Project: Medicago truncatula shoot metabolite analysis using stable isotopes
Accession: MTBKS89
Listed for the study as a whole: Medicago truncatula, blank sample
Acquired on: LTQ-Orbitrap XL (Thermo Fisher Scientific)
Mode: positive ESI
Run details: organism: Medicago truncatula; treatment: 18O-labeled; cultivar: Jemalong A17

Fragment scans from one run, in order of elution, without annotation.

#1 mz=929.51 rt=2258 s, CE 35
365.38(69)
405.42(198)
406.49(95)
423.32(120)
424.60(159)
425.38(999)
426.41(284)
445.47(103)
568.94(235)
570.14(255)
571.04(396)
572.09(75)
582.62(201)
583.41(665)
584.45(301)
585.38(65)
590.11(58)
590.96(55)
601.55(189)
727.35(216)
728.36(524)
729.17(650)
730.26(257)
731.30(63)
746.11(152)
747.10(236)
748.16(90)
748.92(110)

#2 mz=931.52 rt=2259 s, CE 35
405.40(188)
406.34(150)
423.62(87)
425.42(999)
426.40(646)
427.37(107)
445.36(97)
446.29(125)
551.02(107)
551.95(111)
570.40(363)
571.14(372)
572.10(702)
582.45(177)
583.35(476)
584.32(762)
585.38(111)
591.02(119)
601.20(157)
602.42(115)
728.07(77)
729.21(648)
730.18(969)
731.28(400)
748.09(210)
749.38(141)
750.29(91)
769.56(82)

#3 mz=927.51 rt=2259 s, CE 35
405.45(346)
423.47(472)
425.36(999)
469.45(82)
551.32(88)
568.58(173)
569.26(371)
570.56(125)
571.26(171)
581.48(404)
582.55(156)
583.27(515)
584.11(99)
588.95(133)
601.19(108)
611.77(58)
635.57(68)
727.14(704)
728.68(98)
729.42(322)
745.33(244)
746.95(303)
763.79(55)
842.57(71)
854.67(57)
867.28(68)
908.65(84)
909.46(78)

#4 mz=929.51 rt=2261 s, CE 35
365.45(67)
405.42(326)
406.39(53)
423.49(52)
424.76(218)
425.43(822)
426.48(148)
445.27(91)
569.01(132)
570.21(212)
571.09(498)
572.06(52)
581.24(92)
582.57(139)
583.40(688)
584.57(94)
585.58(62)
589.99(52)
591.32(77)
601.39(180)
727.20(100)
728.38(212)
729.19(999)
730.27(120)
731.18(52)
747.06(170)
748.58(91)
749.43(59)

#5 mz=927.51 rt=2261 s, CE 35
337.19(69)
365.37(84)
405.39(449)
406.41(67)
423.43(652)
425.32(991)
426.41(129)
550.52(58)
568.06(175)
569.02(492)
570.50(149)
571.17(250)
581.46(249)
583.44(999)
589.02(199)
599.49(80)
601.25(323)
727.03(998)
728.07(163)
729.26(609)
745.20(125)
747.19(96)
841.79(58)
842.75(106)
866.70(69)
881.22(93)
882.57(69)
909.51(57)

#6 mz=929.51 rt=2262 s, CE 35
365.46(99)
405.33(126)
406.34(127)
425.30(999)
426.47(621)
446.44(82)
551.21(80)
569.35(90)
570.51(106)
571.18(363)
571.85(103)
583.35(375)
584.44(651)
591.12(119)
601.30(103)
729.12(682)
730.17(688)
747.21(109)
748.52(364)
749.34(106)
749.97(78)
767.14(92)
804.41(78)
844.84(65)
884.57(82)
907.45(91)
911.28(88)
912.81(64)

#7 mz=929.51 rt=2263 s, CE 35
365.38(73)
405.49(331)
423.35(122)
424.67(251)
425.37(999)
426.44(163)
445.29(52)
551.31(118)
569.05(292)
570.13(367)
571.11(633)
572.23(59)
582.55(124)
583.38(721)
584.33(172)
590.33(70)
591.26(75)
601.31(127)
727.06(110)
728.21(393)
729.13(939)
730.18(225)
731.12(60)
745.89(59)
747.17(217)
748.34(152)
766.14(54)
767.18(74)

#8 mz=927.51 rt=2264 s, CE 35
405.35(253)
406.21(53)
423.37(390)
424.74(126)
425.56(683)
443.24(137)
466.86(47)
539.32(52)
569.00(514)
570.43(157)
571.27(75)
581.44(226)
583.23(542)
584.47(50)
588.99(72)
598.75(111)
601.32(107)
727.15(999)
728.29(73)
729.26(308)
737.33(49)
745.34(124)
746.27(75)
747.00(277)
764.54(96)
828.38(59)
842.56(75)
852.02(59)

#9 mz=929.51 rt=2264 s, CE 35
370.23(80)
405.23(163)
424.46(134)
425.44(999)
426.52(589)
539.68(110)
569.16(78)
570.90(576)
572.08(371)
582.68(96)
583.36(416)
584.26(755)
588.64(130)
592.24(107)
601.18(147)
602.46(202)
727.05(185)
729.03(834)
730.16(866)
747.17(116)
748.38(215)
749.97(169)
767.55(91)
768.68(90)
883.57(168)
884.48(134)
886.46(120)
912.26(159)

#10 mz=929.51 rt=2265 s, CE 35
365.50(63)
405.51(354)
423.50(132)
424.79(331)
425.46(839)
426.46(319)
445.31(107)
551.07(78)
569.08(156)
570.12(151)
571.05(623)
582.42(140)
583.38(767)
584.45(305)
585.41(67)
591.20(68)
600.69(81)
601.40(171)
603.37(93)
727.10(175)
728.28(468)
729.17(999)
730.30(146)
731.33(77)
747.25(239)
748.11(119)
748.95(93)
883.33(86)

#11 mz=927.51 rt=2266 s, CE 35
365.50(90)
405.42(224)
406.41(99)
423.40(739)
425.19(999)
443.42(60)
445.22(62)
568.36(183)
569.12(427)
569.92(88)
570.95(320)
581.44(320)
582.78(270)
583.50(794)
584.65(76)
588.80(141)
589.44(60)
599.35(98)
601.36(181)
602.32(61)
726.21(195)
727.24(917)
728.46(242)
729.32(209)
747.05(210)
764.17(88)
765.07(75)
855.49(79)

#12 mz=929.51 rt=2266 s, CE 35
405.45(167)
406.45(265)
425.33(874)
426.37(420)
551.17(241)
552.08(82)
569.71(80)
571.16(480)
572.19(298)
583.38(367)
584.53(607)
585.71(73)
591.14(137)
601.26(121)
602.41(175)
649.25(69)
704.46(94)
728.94(362)
730.18(999)
731.35(142)
747.43(178)
748.34(297)
749.03(74)
768.46(87)
859.10(82)
883.99(86)
912.29(175)
915.63(92)

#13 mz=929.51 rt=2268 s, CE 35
365.36(108)
405.41(276)
406.53(60)
423.24(107)
424.37(229)
425.37(999)
426.36(120)
550.27(74)
569.15(170)
570.21(199)
571.09(459)
572.18(60)
581.46(168)
582.58(172)
583.32(738)
584.32(168)
585.48(82)
588.24(54)
590.83(69)
601.35(212)
602.27(56)
727.27(128)
728.40(543)
729.22(473)
730.01(139)
746.06(79)
747.21(106)
748.18(141)

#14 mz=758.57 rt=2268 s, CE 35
267.60(214)
295.37(230)
410.34(225)
461.28(202)
478.59(498)
479.32(431)
496.40(648)
497.46(545)
498.49(253)
502.84(252)
503.56(824)
505.15(221)
521.42(210)
551.95(297)
575.42(181)
576.67(236)
616.21(255)
618.47(672)
621.11(393)
662.69(266)
697.15(482)
702.68(201)
714.35(280)
722.50(186)
727.91(331)
739.53(220)
741.10(358)
742.17(999)

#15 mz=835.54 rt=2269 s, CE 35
261.35(185)
297.36(157)
314.41(237)
453.28(157)
463.12(166)
479.45(224)
539.34(207)
544.52(256)
561.21(184)
562.32(440)
573.20(286)
574.73(446)
591.86(583)
592.61(275)
613.55(195)
694.45(171)
745.77(187)
746.79(214)
775.38(191)
776.24(192)
777.71(321)
789.28(490)
791.84(275)
799.26(323)
800.39(187)
803.55(314)
817.42(999)
818.33(561)

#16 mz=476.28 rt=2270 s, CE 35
335.31(999)
458.29(40)

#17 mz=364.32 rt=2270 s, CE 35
121.09(28)
135.15(27)
149.11(29)
305.32(999)

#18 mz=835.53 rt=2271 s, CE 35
313.59(227)
335.44(156)
463.48(152)
561.26(138)
562.28(195)
573.88(273)
574.69(256)
575.60(140)
578.86(157)
591.31(193)
592.28(612)
637.50(238)
673.58(204)
691.71(168)
692.42(209)
705.44(163)
710.69(202)
746.37(181)
775.69(248)
781.98(179)
782.75(126)
789.65(125)
791.41(168)
800.39(217)
816.84(199)
817.60(999)
818.49(746)
820.08(196)

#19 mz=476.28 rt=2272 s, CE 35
335.37(999)
458.29(42)

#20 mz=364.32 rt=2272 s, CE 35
121.11(25)
135.11(23)
149.17(32)
305.33(999)

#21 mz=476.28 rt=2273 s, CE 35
335.30(514)
336.30(999)
458.23(30)
459.34(47)

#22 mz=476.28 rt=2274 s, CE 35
335.30(999)
336.38(192)
458.20(44)

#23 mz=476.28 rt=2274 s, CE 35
335.35(635)
336.35(999)
458.23(36)
459.29(57)

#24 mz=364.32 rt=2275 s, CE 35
121.11(37)
135.16(29)
149.07(27)
305.34(999)
346.24(31)

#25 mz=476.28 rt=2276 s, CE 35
335.31(999)
336.35(165)
458.24(37)

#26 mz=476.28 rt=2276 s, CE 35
335.44(282)
336.30(999)
459.23(56)

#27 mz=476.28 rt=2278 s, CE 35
335.31(999)
458.23(46)

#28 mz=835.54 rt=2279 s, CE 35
313.73(235)
335.44(170)
336.51(438)
337.53(149)
451.29(139)
539.30(166)
547.35(147)
561.39(381)
562.46(214)
573.47(240)
574.52(616)
575.58(274)
591.50(213)
592.26(487)
673.27(175)
691.55(159)
693.70(302)
694.73(171)
733.28(143)
775.40(566)
776.27(152)
782.46(285)
789.42(207)
799.35(205)
800.48(662)
817.21(981)
818.23(999)
818.85(189)

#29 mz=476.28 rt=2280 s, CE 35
335.34(999)
458.21(46)

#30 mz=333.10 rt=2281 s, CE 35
243.24(61)
245.14(34)
270.33(21)
271.17(305)
272.23(50)
273.12(76)
277.17(165)
285.06(23)
286.15(41)
287.16(49)
289.20(49)
301.15(999)
302.22(107)
303.19(38)
305.24(36)
315.23(20)
317.18(82)
318.12(230)
319.25(22)
333.23(34)

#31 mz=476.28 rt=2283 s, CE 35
335.28(999)
458.26(66)

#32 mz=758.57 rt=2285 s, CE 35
403.36(284)
414.49(293)
423.34(320)
478.53(435)
479.47(835)
496.35(999)
497.51(622)
502.70(652)
503.50(950)
504.64(616)
520.32(287)
566.61(259)
575.60(404)
576.43(377)
617.43(536)
618.48(993)
619.59(377)
630.35(451)
647.28(313)
652.72(340)
671.43(400)
715.86(245)
716.61(673)
723.40(284)
728.36(246)
735.16(243)
741.08(716)
742.42(431)

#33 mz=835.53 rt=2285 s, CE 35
261.20(99)
313.28(223)
314.29(159)
317.21(180)
335.20(310)
336.39(160)
405.80(154)
561.61(126)
574.08(328)
574.81(180)
575.69(151)
579.38(276)
592.39(999)
673.44(389)
692.90(160)
703.46(212)
759.32(184)
775.58(180)
782.54(103)
789.55(385)
790.60(129)
798.82(159)
799.69(112)
800.55(146)
815.63(327)
816.77(157)
817.78(984)
818.71(196)

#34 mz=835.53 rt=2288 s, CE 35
273.24(180)
313.41(384)
314.47(204)
336.33(269)
478.57(174)
561.35(279)
562.37(403)
573.83(845)
574.57(676)
575.83(241)
579.32(240)
591.79(554)
592.41(782)
655.12(291)
673.62(262)
691.84(210)
692.69(204)
694.05(180)
749.91(179)
775.41(624)
782.55(237)
788.71(427)
789.91(263)
790.76(208)
799.56(297)
803.54(173)
817.62(999)
818.37(936)

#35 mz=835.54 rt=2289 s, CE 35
261.42(169)
293.31(164)
313.47(458)
335.34(377)
336.40(237)
443.33(154)
539.55(207)
555.22(204)
561.50(287)
562.44(214)
573.39(324)
574.62(600)
575.65(320)
590.98(220)
592.01(704)
609.50(224)
673.32(207)
692.54(371)
693.77(379)
695.64(184)
771.99(249)
775.30(337)
790.98(164)
799.57(264)
800.41(426)
803.39(216)
817.44(440)
818.23(999)

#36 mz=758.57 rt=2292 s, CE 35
383.45(188)
423.31(209)
425.52(272)
478.43(319)
479.84(445)
480.53(208)
489.06(190)
496.47(627)
497.48(644)
502.93(229)
503.67(999)
504.63(296)
551.68(222)
562.21(209)
575.32(546)
577.62(222)
583.46(367)
597.26(277)
618.44(455)
620.47(189)
660.42(286)
678.34(189)
703.44(293)
715.48(397)
716.33(679)
741.53(917)
742.47(333)
750.83(183)

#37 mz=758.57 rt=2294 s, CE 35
216.25(163)
424.47(198)
434.36(253)
439.37(223)
472.46(186)
478.46(281)
479.41(533)
495.95(160)
496.60(375)
497.53(759)
498.45(265)
503.31(999)
504.54(372)
551.66(240)
569.48(399)
575.84(212)
577.51(160)
581.75(320)
587.53(209)
597.59(398)
619.95(670)
647.79(359)
674.58(192)
714.47(176)
716.53(231)
739.07(231)
742.40(787)
743.40(195)

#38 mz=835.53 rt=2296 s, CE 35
261.29(216)
313.30(170)
314.43(128)
335.36(120)
434.43(118)
451.37(135)
478.51(168)
561.65(287)
562.49(270)
573.71(302)
574.40(355)
575.56(144)
591.47(337)
592.47(496)
609.56(219)
667.64(131)
691.62(152)
692.94(344)
693.84(196)
747.15(114)
775.40(373)
776.39(128)
782.37(331)
791.65(334)
799.37(203)
800.48(263)
817.29(717)
818.21(999)

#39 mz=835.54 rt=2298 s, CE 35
313.25(331)
335.36(236)
365.47(185)
454.51(130)
505.62(131)
538.62(132)
540.19(175)
561.37(232)
562.42(244)
573.71(228)
574.51(602)
575.68(370)
591.28(477)
592.13(404)
592.91(161)
609.57(264)
637.67(142)
663.53(128)
680.74(328)
692.83(312)
693.65(251)
694.82(171)
746.58(127)
775.72(169)
776.73(130)
781.82(188)
817.35(505)
818.34(999)

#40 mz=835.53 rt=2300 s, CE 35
313.37(179)
314.30(89)
333.32(82)
470.37(78)
533.95(81)
539.19(115)
540.43(73)
555.19(77)
561.06(94)
562.36(237)
574.63(176)
575.41(112)
591.54(187)
592.53(144)
609.60(112)
681.54(131)
691.58(75)
692.73(127)
693.66(71)
694.58(71)
773.01(88)
775.51(148)
776.49(148)
777.51(98)
800.62(85)
802.65(77)
817.16(472)
818.19(999)

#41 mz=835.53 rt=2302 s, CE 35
313.42(164)
314.54(112)
355.26(85)
533.51(76)
539.44(156)
561.40(223)
562.32(97)
574.31(258)
575.11(84)
579.63(108)
591.51(413)
592.47(226)
609.47(435)
671.26(83)
672.81(268)
673.67(93)
692.65(300)
704.04(74)
709.62(81)
725.71(130)
763.48(124)
775.57(138)
776.67(73)
782.20(151)
800.58(284)
803.77(221)
817.14(572)
818.40(999)

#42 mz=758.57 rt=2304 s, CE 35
215.14(193)
225.30(204)
243.10(246)
476.51(393)
478.55(399)
479.47(288)
496.38(957)
497.51(531)
503.55(999)
504.55(907)
521.10(317)
575.41(364)
576.54(331)
577.45(201)
606.49(275)
615.78(241)
619.66(453)
630.30(336)
667.82(432)
697.55(573)
699.78(360)
717.40(190)
723.34(260)
728.42(341)
737.85(341)
740.68(393)
741.67(420)
742.56(239)

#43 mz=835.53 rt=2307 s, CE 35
314.29(98)
335.33(252)
453.55(116)
454.55(187)
470.43(145)
547.42(98)
557.53(123)
561.16(136)
562.40(314)
574.39(500)
575.02(222)
575.64(218)
579.37(290)
591.52(383)
592.34(352)
655.87(180)
671.44(104)
673.47(207)
691.47(174)
692.77(247)
694.24(194)
775.41(273)
782.54(135)
789.72(123)
799.51(151)
800.49(290)
817.75(731)
818.49(999)

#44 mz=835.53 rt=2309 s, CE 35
253.23(171)
262.30(190)
313.29(204)
314.33(184)
335.25(315)
336.51(265)
364.98(197)
528.07(197)
539.33(394)
561.21(501)
574.24(999)
575.38(255)
579.22(260)
591.48(283)
592.46(643)
609.40(341)
672.02(213)
673.66(245)
692.78(473)
693.73(365)
767.31(249)
775.44(422)
781.58(214)
782.44(284)
799.93(268)
816.85(282)
817.54(722)
818.41(750)

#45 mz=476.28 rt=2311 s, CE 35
243.33(28)
261.31(54)
335.32(677)
415.19(109)
458.23(999)

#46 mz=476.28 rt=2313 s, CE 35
243.33(22)
261.40(53)
335.32(705)
415.29(103)
458.21(999)

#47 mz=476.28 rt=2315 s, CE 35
261.26(42)
304.50(20)
335.35(742)
415.27(92)
458.26(999)

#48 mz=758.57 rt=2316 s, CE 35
398.35(229)
436.58(223)
478.53(999)
479.56(639)
496.68(799)
497.43(911)
502.69(722)
503.58(927)
523.51(207)
553.33(261)
575.62(312)
580.33(225)
587.55(736)
601.53(266)
618.92(525)
638.06(297)
648.61(210)
662.43(228)
693.67(290)
713.68(352)
714.53(280)
715.13(340)
716.45(416)
723.22(222)
727.59(332)
741.25(530)
742.46(460)
750.54(651)

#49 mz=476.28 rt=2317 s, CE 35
243.34(23)
261.22(48)
335.30(759)
415.21(69)
458.30(999)

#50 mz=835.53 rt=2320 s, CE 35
313.21(188)
313.98(189)
453.73(185)
501.87(177)
539.41(329)
540.65(319)
561.49(402)
562.45(187)
574.03(293)
574.65(999)
591.66(414)
592.42(256)
605.63(193)
609.52(255)
673.30(359)
678.35(265)
687.30(253)
691.99(346)
692.96(256)
775.47(309)
782.74(430)
789.83(186)
791.56(182)
797.22(195)
799.37(308)
800.57(493)
817.38(349)
818.32(993)

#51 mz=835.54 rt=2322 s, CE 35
313.31(475)
314.49(359)
335.28(428)
336.36(191)
535.48(182)
539.39(315)
555.18(273)
561.82(559)
562.47(380)
573.85(425)
574.62(864)
575.60(507)
579.39(191)
591.22(324)
592.29(999)
647.54(224)
673.80(306)
691.81(180)
692.83(571)
705.59(211)
746.45(336)
775.53(403)
781.84(315)
789.67(215)
799.82(232)
801.63(177)
817.39(620)
818.37(974)
